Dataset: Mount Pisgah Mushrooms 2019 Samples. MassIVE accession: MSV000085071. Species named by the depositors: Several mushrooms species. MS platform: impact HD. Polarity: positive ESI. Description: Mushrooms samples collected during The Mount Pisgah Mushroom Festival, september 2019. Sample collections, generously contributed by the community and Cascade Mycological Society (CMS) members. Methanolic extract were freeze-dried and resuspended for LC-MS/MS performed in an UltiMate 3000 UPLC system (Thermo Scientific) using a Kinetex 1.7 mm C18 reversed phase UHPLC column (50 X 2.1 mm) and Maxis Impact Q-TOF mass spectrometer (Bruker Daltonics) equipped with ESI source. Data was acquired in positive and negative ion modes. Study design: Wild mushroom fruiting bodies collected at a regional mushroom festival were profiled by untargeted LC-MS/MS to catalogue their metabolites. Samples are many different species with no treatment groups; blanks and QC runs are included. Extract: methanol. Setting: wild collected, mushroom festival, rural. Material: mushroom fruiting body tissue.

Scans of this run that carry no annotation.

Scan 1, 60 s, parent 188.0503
84.048 7%, 91.024 15%, 115.027 30%, 116.036 7%, 117.032 12%, 118.039 100%, 124.997 4%, 142.042 18%, 143.048 56%, 144.055 15%, 146.035 23%, 155.037 6%, 170.042 6%, 171.040 3%

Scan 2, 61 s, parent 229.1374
69.038 2%, 70.033 47%, 84.013 4%, 84.050 6%, 86.066 52%, 116.044 100%, 117.045 2%, 127.006 5%, 154.062 2%, 196.088 6%, 197.094 2%

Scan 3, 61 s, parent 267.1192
70.032 3%, 74.028 17%, 86.067 3%, 91.023 4%, 103.027 6%, 105.041 2%, 110.044 3%, 120.054 100%, 121.057 9%, 131.022 6%, 136.036 19%, 149.035 4%, 158.073 5%, 160.052 2%, 160.089 4%, 166.065 22%, 167.067 2%, 176.086 2%

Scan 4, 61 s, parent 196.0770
79.023 3%, 91.024 19%, 103.026 13%, 105.041 10%, 107.020 14%, 108.029 9%, 109.036 7%, 117.030 8%, 118.015 11%, 118.038 66%, 119.020 4%, 119.046 13%, 120.054 3%, 121.038 47%, 123.054 10%, 133.040 31%, 135.043 25%, 136.044 5%, 137.034 16%, 150.067 100%, 151.071 6%, 161.037 8%

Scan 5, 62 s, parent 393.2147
86.067 11%, 116.043 9%, 150.068 27%, 164.085 29%, 180.080 7%, 194.098 9%, 196.115 9%, 198.093 18%, 212.109 30%, 216.105 31%, 229.139 7%, 230.121 100%, 231.124 11%, 231.152 11%, 263.161 8%, 307.153 24%, 309.168 79%, 310.172 14%, 339.179 18%, 355.177 17%, 357.193 22%, 375.203 7%

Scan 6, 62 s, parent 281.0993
84.049 3%, 86.066 5%, 88.008 5%, 91.025 11%, 103.026 11%, 105.042 9%, 110.043 4%, 120.054 100%, 121.058 11%, 129.076 4%, 130.040 8%, 131.024 7%, 136.050 3%, 147.067 4%, 149.038 3%, 156.054 4%, 166.064 16%, 172.054 5%, 175.064 20%, 182.038 13%, 200.051 21%, 266.122 3%

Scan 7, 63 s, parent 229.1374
69.038 4%, 70.033 36%, 72.048 10%, 84.013 2%, 84.050 4%, 86.066 63%, 87.069 3%, 110.041 2%, 112.059 2%, 116.044 100%, 117.046 5%, 127.006 4%, 129.076 2%, 136.052 3%, 154.064 2%, 196.088 7%

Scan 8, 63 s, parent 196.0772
91.024 22%, 100.048 4%, 103.026 6%, 105.042 16%, 107.021 13%, 108.029 6%, 109.038 8%, 117.031 5%, 118.015 13%, 118.039 66%, 119.021 5%, 119.046 11%, 121.038 52%, 123.054 10%, 133.039 31%, 134.037 5%, 135.042 33%, 137.035 16%, 146.011 4%, 150.067 100%, 151.071 8%, 161.035 7%

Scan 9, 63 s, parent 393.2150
86.066 10%, 128.081 6%, 150.068 17%, 164.085 27%, 165.088 6%, 168.079 6%, 194.097 11%, 196.112 9%, 198.093 10%, 212.109 27%, 216.105 22%, 230.121 100%, 231.124 13%, 231.152 6%, 242.086 6%, 263.160 9%, 307.153 20%, 309.168 69%, 310.172 12%, 339.180 8%, 355.175 14%, 357.192 19%

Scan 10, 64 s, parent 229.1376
70.033 42%, 71.037 2%, 72.048 37%, 84.013 3%, 84.050 6%, 86.066 57%, 97.037 2%, 110.042 2%, 116.044 100%, 117.044 2%, 127.007 6%, 129.078 2%, 196.089 16%, 197.091 3%

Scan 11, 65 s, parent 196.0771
77.007 5%, 91.024 25%, 100.045 6%, 103.026 13%, 105.042 15%, 107.021 13%, 108.027 8%, 109.036 8%, 117.029 8%, 118.015 18%, 118.038 73%, 119.023 5%, 119.045 24%, 121.038 53%, 123.054 7%, 133.040 32%, 135.043 29%, 137.035 27%, 146.011 6%, 150.068 100%, 151.071 10%, 161.038 10%

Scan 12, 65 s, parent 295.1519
84.014 7%, 86.066 8%, 102.027 2%, 119.009 4%, 120.054 30%, 121.057 3%, 136.037 100%, 137.039 3%, 164.070 22%, 165.032 3%, 166.064 10%, 186.070 3%, 231.095 3%

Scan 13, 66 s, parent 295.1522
84.013 4%, 86.066 8%, 119.008 3%, 120.054 29%, 121.057 3%, 136.037 100%, 137.040 3%, 164.071 15%, 165.032 3%, 166.064 8%, 231.095 3%

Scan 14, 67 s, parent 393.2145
86.066 5%, 120.054 5%, 128.080 5%, 150.068 13%, 164.085 21%, 168.080 6%, 194.096 7%, 196.113 10%, 198.093 7%, 212.110 27%, 213.116 5%, 216.104 9%, 230.121 100%, 231.124 14%, 248.133 5%, 263.161 8%, 307.153 22%, 309.169 55%, 310.171 9%, 339.181 6%, 355.176 18%, 357.194 14%

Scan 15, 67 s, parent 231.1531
69.037 2%, 70.032 28%, 72.049 100%, 73.049 4%, 86.066 48%, 87.069 3%, 105.039 2%, 110.043 4%, 116.044 71%, 117.046 5%, 120.055 2%, 127.004 3%, 132.075 11%

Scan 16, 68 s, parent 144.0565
77.007 5%, 89.008 4%, 90.016 6%, 91.025 23%, 92.028 3%, 103.025 5%, 105.018 2%, 115.027 77%, 116.031 14%, 117.032 43%, 118.037 5%, 126.020 3%, 127.027 13%, 128.024 20%, 129.029 6%, 141.032 2%, 142.040 17%, 144.056 100%

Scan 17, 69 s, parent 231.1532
70.032 14%, 72.049 100%, 73.052 2%, 84.051 2%, 86.066 43%, 116.044 40%, 127.005 4%, 132.076 9%

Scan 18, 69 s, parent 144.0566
77.007 6%, 89.008 5%, 90.016 5%, 91.024 30%, 95.020 2%, 103.026 5%, 104.022 2%, 105.016 4%, 115.027 81%, 116.032 14%, 117.032 44%, 118.038 6%, 126.021 2%, 127.028 12%, 128.025 13%, 129.031 7%, 142.040 15%, 144.056 100%

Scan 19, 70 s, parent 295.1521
84.013 5%, 84.050 3%, 86.066 17%, 119.008 2%, 120.054 31%, 121.058 2%, 123.019 2%, 129.075 2%, 136.037 100%, 137.040 4%, 164.070 6%, 165.033 10%, 166.063 6%, 182.024 5%, 182.061 3%, 210.058 4%, 295.152 8%

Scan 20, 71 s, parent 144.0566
77.007 6%, 89.008 5%, 90.017 6%, 91.024 30%, 92.028 2%, 95.021 2%, 103.025 4%, 105.016 3%, 115.027 79%, 116.032 17%, 117.032 53%, 118.037 6%, 126.020 2%, 127.028 14%, 128.025 13%, 129.029 5%, 141.034 2%, 142.041 17%, 144.056 100%

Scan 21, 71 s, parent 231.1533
70.032 9%, 72.048 100%, 73.052 5%, 84.050 3%, 86.066 33%, 87.068 2%, 116.044 27%, 127.008 2%, 129.076 2%, 132.076 12%

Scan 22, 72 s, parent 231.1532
70.033 4%, 72.048 100%, 73.051 4%, 86.066 24%, 116.043 13%, 127.007 2%, 132.076 9%

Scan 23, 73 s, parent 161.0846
91.024 6%, 115.027 20%, 116.031 4%, 117.041 22%, 118.041 2%, 127.028 5%, 128.026 3%, 142.040 3%, 143.049 42%, 144.056 100%, 145.060 10%, 155.037 13%

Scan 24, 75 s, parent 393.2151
144.056 21%, 150.068 50%, 154.063 9%, 164.085 21%, 180.081 19%, 182.097 24%, 194.097 8%, 198.093 35%, 210.094 17%, 212.110 23%, 216.105 100%, 217.108 10%, 230.122 82%, 231.153 12%, 263.160 10%, 307.153 23%, 309.169 100%, 310.172 15%, 339.181 30%, 355.178 16%, 357.192 31%, 375.203 9%

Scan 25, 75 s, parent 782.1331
144.056 100%, 145.060 12%, 161.085 18%, 622.029 17%, 623.027 2%

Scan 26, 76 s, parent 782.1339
144.056 100%, 145.060 12%, 161.084 20%, 162.088 2%, 622.030 18%, 623.030 2%

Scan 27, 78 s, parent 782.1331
144.056 100%, 145.060 13%, 161.085 16%, 162.088 3%, 622.026 19%, 623.031 2%

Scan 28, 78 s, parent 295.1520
84.049 6%, 86.066 59%, 95.022 6%, 107.022 7%, 110.045 9%, 119.023 14%, 120.054 47%, 121.058 7%, 123.018 19%, 132.056 6%, 136.051 100%, 137.057 7%, 144.056 16%, 147.019 9%, 165.032 36%, 166.065 17%, 182.023 7%, 182.062 13%, 188.052 6%, 189.054 8%, 211.056 13%, 295.152 9%

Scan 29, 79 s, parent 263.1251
70.033 100%, 71.035 7%, 84.014 6%, 84.050 22%, 86.065 52%, 91.022 6%, 98.071 5%, 104.025 13%, 110.046 18%, 120.054 18%, 129.075 7%, 130.072 5%, 133.006 9%, 134.035 5%, 137.035 9%, 144.058 13%, 150.036 7%, 151.103 5%, 156.052 8%, 163.023 5%, 166.042 5%, 261.112 6%

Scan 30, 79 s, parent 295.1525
84.014 9%, 86.066 30%, 91.024 17%, 110.044 5%, 119.022 19%, 120.053 67%, 121.058 7%, 123.017 12%, 129.079 5%, 136.051 100%, 137.054 8%, 144.057 6%, 145.061 4%, 146.036 4%, 165.033 19%, 166.065 20%, 182.060 9%, 186.071 8%, 189.053 4%, 211.058 10%, 225.072 4%, 232.084 7%

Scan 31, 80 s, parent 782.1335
144.057 100%, 145.059 10%, 161.085 20%, 162.087 2%, 622.030 19%, 623.033 2%

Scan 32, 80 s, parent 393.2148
114.065 10%, 150.068 63%, 154.063 11%, 164.085 16%, 180.080 18%, 182.097 22%, 198.092 33%, 210.095 15%, 212.109 16%, 216.105 100%, 217.108 10%, 230.122 56%, 231.124 7%, 231.153 8%, 258.118 9%, 263.160 8%, 307.153 16%, 309.168 94%, 310.173 16%, 339.181 19%, 355.176 12%, 357.192 24%

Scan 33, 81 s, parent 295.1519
84.014 13%, 86.066 35%, 91.025 16%, 102.026 4%, 103.025 4%, 107.021 4%, 119.022 11%, 120.054 100%, 121.058 11%, 123.018 5%, 130.023 3%, 131.024 8%, 136.051 91%, 137.054 7%, 144.056 6%, 147.020 5%, 165.033 9%, 166.064 17%, 182.061 6%, 186.071 14%, 211.057 3%, 232.080 10%

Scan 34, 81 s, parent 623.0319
289.928 5%, 331.942 9%, 351.950 5%, 353.945 5%, 393.963 17%, 413.972 10%, 415.964 11%, 455.982 14%, 475.987 15%, 477.983 35%, 540.004 90%, 541.005 9%, 558.014 27%, 623.031 100%

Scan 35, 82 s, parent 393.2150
150.068 66%, 151.071 9%, 154.063 10%, 164.085 15%, 180.081 18%, 182.097 19%, 198.093 35%, 210.093 14%, 212.109 18%, 216.105 100%, 217.107 11%, 230.122 51%, 231.153 10%, 258.119 9%, 263.160 7%, 307.153 18%, 309.169 91%, 310.172 13%, 339.180 23%, 355.176 12%, 357.193 22%, 375.203 8%

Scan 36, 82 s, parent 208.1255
91.025 15%, 93.041 30%, 95.057 10%, 97.035 10%, 105.042 23%, 107.055 10%, 110.042 8%, 121.075 89%, 122.072 12%, 123.055 32%, 124.057 8%, 137.071 12%, 140.083 16%, 148.088 18%, 149.080 24%, 150.090 7%, 163.100 11%, 166.099 10%, 178.124 19%, 180.092 7%, 190.111 7%, 208.125 100%

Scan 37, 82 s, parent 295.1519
84.014 13%, 86.066 17%, 91.025 10%, 103.026 6%, 107.021 4%, 110.044 4%, 119.022 6%, 120.054 100%, 121.059 7%, 123.019 3%, 130.024 4%, 131.025 6%, 136.051 56%, 144.056 3%, 145.059 3%, 147.020 3%, 165.031 6%, 166.064 15%, 167.068 3%, 182.062 4%, 186.071 12%, 232.079 6%

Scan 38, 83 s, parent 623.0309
289.929 5%, 290.915 4%, 291.923 4%, 311.935 4%, 331.943 9%, 351.949 7%, 353.943 4%, 393.961 19%, 413.969 11%, 415.963 10%, 455.982 15%, 457.978 5%, 475.988 19%, 477.984 34%, 540.003 83%, 541.005 8%, 558.015 23%, 623.032 100%

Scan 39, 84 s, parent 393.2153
114.064 8%, 150.068 67%, 154.063 11%, 164.084 16%, 180.081 15%, 182.096 25%, 198.093 33%, 210.094 15%, 212.110 13%, 216.105 100%, 217.109 12%, 230.122 60%, 231.152 9%, 258.118 9%, 263.160 9%, 307.152 18%, 309.168 98%, 310.172 15%, 339.180 23%, 355.176 12%, 357.191 24%, 375.204 7%

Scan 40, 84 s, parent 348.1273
72.048 4%, 86.065 7%, 91.024 16%, 98.985 4%, 110.043 5%, 119.022 29%, 125.998 48%, 127.006 18%, 129.076 5%, 141.994 4%, 144.042 3%, 170.053 4%, 183.071 19%, 184.076 6%, 185.077 100%, 186.080 7%, 187.072 4%, 217.063 11%, 245.058 77%, 246.061 9%, 261.053 6%, 304.135 17%

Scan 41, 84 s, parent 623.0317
287.935 4%, 291.925 4%, 331.943 8%, 351.949 7%, 393.963 17%, 413.969 9%, 415.967 11%, 455.983 15%, 457.974 5%, 475.988 18%, 477.986 31%, 540.004 90%, 541.004 8%, 558.016 26%, 623.032 100%

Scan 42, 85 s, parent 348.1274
86.066 5%, 91.024 21%, 110.042 4%, 119.022 32%, 120.026 4%, 120.053 6%, 124.990 4%, 125.998 56%, 127.006 26%, 141.994 5%, 170.055 6%, 183.071 20%, 184.076 8%, 185.077 100%, 186.080 11%, 217.062 16%, 245.058 79%, 246.062 8%, 247.059 6%, 261.055 6%, 304.136 21%, 305.135 4%

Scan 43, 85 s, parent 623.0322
269.920 4%, 289.930 5%, 291.925 5%, 331.944 7%, 351.949 8%, 373.951 5%, 393.960 16%, 413.968 11%, 415.966 11%, 455.984 14%, 457.977 4%, 475.989 14%, 477.986 31%, 540.003 89%, 541.009 8%, 558.014 29%, 623.033 100%

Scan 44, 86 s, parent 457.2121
86.065 17%, 116.043 11%, 129.077 11%, 136.051 19%, 164.085 36%, 182.059 13%, 194.098 10%, 196.113 17%, 212.110 17%, 230.121 42%, 260.076 15%, 261.085 8%, 280.100 8%, 295.150 11%, 327.161 11%, 373.165 100%, 374.171 26%, 375.177 9%, 403.182 14%, 421.193 31%, 422.195 8%, 439.206 8%

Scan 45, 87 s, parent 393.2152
150.068 77%, 154.063 9%, 164.085 19%, 180.080 18%, 182.097 19%, 198.092 33%, 210.093 18%, 212.109 21%, 216.105 97%, 217.109 8%, 230.121 77%, 231.126 9%, 231.152 11%, 258.120 9%, 263.160 10%, 307.152 20%, 309.168 100%, 310.172 19%, 311.177 8%, 339.181 24%, 355.177 18%, 357.192 23%

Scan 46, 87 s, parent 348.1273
86.065 9%, 91.024 22%, 98.983 7%, 102.025 5%, 119.023 34%, 120.055 6%, 120.984 4%, 125.999 49%, 127.006 24%, 129.076 6%, 170.052 4%, 183.071 23%, 184.077 11%, 185.077 100%, 186.081 9%, 217.060 18%, 229.098 4%, 245.058 94%, 246.062 8%, 261.054 10%, 304.134 22%, 305.143 4%

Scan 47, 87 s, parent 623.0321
287.933 5%, 289.930 5%, 329.945 5%, 331.945 7%, 351.949 6%, 393.962 16%, 395.959 5%, 413.969 11%, 415.966 11%, 455.980 19%, 475.990 17%, 477.985 34%, 540.005 99%, 541.004 9%, 558.016 30%, 623.032 100%

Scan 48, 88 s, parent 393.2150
86.066 8%, 116.044 8%, 120.054 8%, 150.068 63%, 164.084 19%, 180.081 17%, 182.098 15%, 198.092 30%, 210.094 17%, 212.109 20%, 216.105 83%, 217.108 12%, 230.121 88%, 231.124 9%, 258.118 7%, 263.160 11%, 307.152 34%, 309.168 100%, 310.172 11%, 339.180 19%, 355.176 19%, 357.192 20%

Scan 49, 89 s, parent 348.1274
70.033 5%, 86.066 8%, 91.025 13%, 118.038 5%, 119.022 30%, 120.053 3%, 125.999 50%, 127.006 23%, 129.077 5%, 144.042 4%, 183.071 18%, 183.093 6%, 184.078 8%, 185.077 100%, 186.080 10%, 187.073 6%, 217.060 10%, 245.059 79%, 246.059 9%, 261.053 5%, 304.135 22%, 305.137 6%

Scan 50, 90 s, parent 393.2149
86.065 7%, 120.054 10%, 150.068 63%, 154.065 7%, 164.085 21%, 180.081 21%, 182.097 22%, 198.093 27%, 210.093 19%, 212.109 24%, 216.105 75%, 217.108 9%, 230.121 89%, 231.125 11%, 258.118 11%, 263.162 9%, 307.152 27%, 309.168 100%, 310.172 13%, 339.181 18%, 355.177 25%, 357.191 18%

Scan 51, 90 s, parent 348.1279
84.050 9%, 86.066 18%, 88.121 8%, 91.023 8%, 102.026 6%, 119.022 24%, 120.054 6%, 125.998 57%, 127.007 26%, 136.051 8%, 183.070 21%, 184.077 12%, 185.077 100%, 186.078 5%, 187.073 12%, 201.103 8%, 217.063 19%, 229.100 6%, 245.058 92%, 246.059 17%, 261.054 13%, 304.137 20%

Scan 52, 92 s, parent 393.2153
86.066 7%, 116.044 9%, 120.054 7%, 150.068 68%, 151.069 7%, 164.085 17%, 180.081 16%, 182.097 16%, 194.098 8%, 198.093 29%, 210.093 18%, 212.109 21%, 216.105 70%, 230.121 100%, 231.125 11%, 263.160 8%, 307.152 34%, 309.168 86%, 310.171 14%, 339.179 17%, 355.177 23%, 357.191 18%

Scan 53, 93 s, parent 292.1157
84.014 13%, 86.065 11%, 91.025 12%, 103.026 10%, 107.020 6%, 118.038 7%, 119.023 15%, 120.054 100%, 130.039 6%, 131.022 7%, 132.056 6%, 136.050 69%, 144.056 52%, 146.036 33%, 147.038 7%, 159.070 11%, 166.067 8%, 170.038 8%, 186.071 13%, 188.050 71%, 205.077 8%, 232.080 7%

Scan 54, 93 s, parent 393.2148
86.066 8%, 116.043 8%, 120.054 10%, 150.068 46%, 151.069 7%, 164.085 17%, 180.081 10%, 198.092 17%, 210.093 13%, 212.110 16%, 216.105 55%, 217.108 6%, 230.121 100%, 231.125 10%, 258.118 8%, 263.160 7%, 307.153 25%, 309.169 68%, 310.170 10%, 339.182 16%, 355.177 19%, 357.194 13%

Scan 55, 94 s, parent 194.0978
70.034 3%, 77.008 12%, 79.022 10%, 91.026 4%, 98.030 3%, 103.025 16%, 104.032 3%, 105.041 100%, 106.045 8%, 107.023 3%, 134.072 3%

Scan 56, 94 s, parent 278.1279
84.049 7%, 84.998 26%, 89.013 15%, 105.039 6%, 111.049 5%, 117.012 10%, 118.038 17%, 120.055 8%, 129.076 8%, 130.040 11%, 132.056 10%, 144.058 16%, 146.035 90%, 147.039 6%, 159.069 10%, 170.038 8%, 185.082 5%, 188.050 100%, 189.052 15%, 205.077 8%, 219.052 6%, 278.126 6%

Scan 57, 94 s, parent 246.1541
72.049 10%, 84.049 16%, 84.998 100%, 86.066 16%, 95.033 6%, 96.051 6%, 110.047 8%, 115.027 6%, 120.054 13%, 129.077 13%, 135.058 6%, 144.078 18%, 145.079 6%, 150.033 6%, 169.061 6%, 172.052 6%, 185.081 7%, 186.081 9%, 187.077 9%, 211.133 6%, 230.121 8%, 246.158 9%

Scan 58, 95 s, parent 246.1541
84.050 6%, 84.998 100%, 86.001 5%, 86.066 14%, 93.039 4%, 105.040 5%, 110.044 6%, 120.054 8%, 121.060 4%, 129.077 13%, 133.077 4%, 138.104 3%, 144.078 14%, 175.099 6%, 178.056 4%, 187.078 11%, 229.143 4%, 246.157 8%

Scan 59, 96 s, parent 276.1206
84.052 3%, 84.997 16%, 89.012 9%, 90.016 2%, 99.027 3%, 110.043 4%, 118.038 9%, 129.077 5%, 130.038 5%, 132.058 3%, 136.053 5%, 144.056 13%, 146.036 50%, 147.038 5%, 149.037 3%, 158.065 4%, 159.069 12%, 170.039 6%, 188.051 100%, 189.053 9%, 205.078 7%, 253.150 4%

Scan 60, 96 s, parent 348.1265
70.033 7%, 86.065 27%, 91.025 28%, 98.986 7%, 116.042 6%, 119.022 50%, 120.056 13%, 125.998 53%, 127.005 23%, 127.994 10%, 129.078 10%, 183.071 17%, 185.079 84%, 186.077 13%, 187.074 9%, 217.060 26%, 229.105 10%, 245.058 100%, 246.057 12%, 247.056 8%, 261.050 6%, 304.133 33%

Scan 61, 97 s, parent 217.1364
71.055 7%, 84.014 100%, 84.997 10%, 86.067 15%, 88.081 16%, 99.993 8%, 103.026 7%, 105.044 6%, 107.056 12%, 126.000 8%, 127.007 24%, 130.024 62%, 132.073 7%, 139.012 6%, 144.057 42%, 164.019 7%, 165.025 10%, 171.126 8%, 177.026 8%, 181.022 8%, 200.107 81%, 203.047 11%

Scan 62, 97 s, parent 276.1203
70.032 2%, 84.998 5%, 86.066 3%, 89.013 5%, 91.024 3%, 110.041 2%, 118.038 6%, 129.078 3%, 130.041 4%, 132.055 4%, 136.051 2%, 142.040 3%, 143.048 4%, 144.055 12%, 146.036 47%, 147.041 4%, 158.063 4%, 159.069 11%, 170.039 5%, 188.051 100%, 189.055 10%, 205.078 5%

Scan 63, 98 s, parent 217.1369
70.030 7%, 84.014 100%, 84.049 5%, 84.997 7%, 86.067 8%, 88.081 17%, 110.047 6%, 120.053 6%, 124.993 6%, 125.999 6%, 127.010 10%, 130.023 39%, 138.073 5%, 144.056 21%, 151.009 9%, 155.035 8%, 163.007 5%, 164.016 17%, 165.027 10%, 171.128 8%, 191.042 7%, 200.109 89%
